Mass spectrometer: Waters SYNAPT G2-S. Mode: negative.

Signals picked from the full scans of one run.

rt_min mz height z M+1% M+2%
13.44 784.506 4.8e2 - - -
13.46 476.277 2.8e3 - - -
13.46 303.232 2.7e3 1 24 -
13.46 852.574 2.5e3 1 48 -
13.46 854.588 2.2e3 1 44 -
13.46 498.262 2.0e3 1 33 -
13.46 777.555 1.8e3 - - -
13.46 588.329 1.8e3 - - -
13.46 850.558 1.7e3 1 57 -
13.46 718.537 1.4e3 - - -
13.46 878.590 1.3e3 1 76 -
13.46 452.278 1.3e3 - - -
13.46 931.515 1.3e3 1 60 -
13.46 564.331 1.3e3 - - -
13.46 856.603 1.2e3 - - -
13.46 279.233 1.1e3 - - -
13.46 872.527 1.1e3 - - -
13.46 796.542 1.1e3 - - -
13.46 194.906 1.0e3 - - -
13.46 847.535 1.0e3 1 68 -
13.46 327.233 9.5e2 - - -
13.46 762.502 8.0e2 1 49 -
13.46 504.309 7.2e2 - - -
13.46 942.477 7.0e2 - - -
13.46 568.362 6.6e2 - - -
13.46 900.582 6.4e2 - - -
13.46 811.549 6.3e2 - - -
13.46 728.526 6.3e2 - - -
13.46 733.550 5.9e2 - - -
13.46 648.343 5.4e2 - - -
13.46 329.248 5.2e2 - - -
13.46 553.313 4.6e2 - - -
13.47 953.534 2.8e3 1 52 -
13.47 592.265 2.5e3 1 36 -
13.47 832.603 2.4e3 1 48 -
13.47 480.308 2.2e3 - - -
13.47 862.660 2.0e3 - - -
13.47 770.568 1.3e3 1 50 -
13.47 775.595 1.3e3 1 55 -
13.47 769.562 1.3e3 - - -
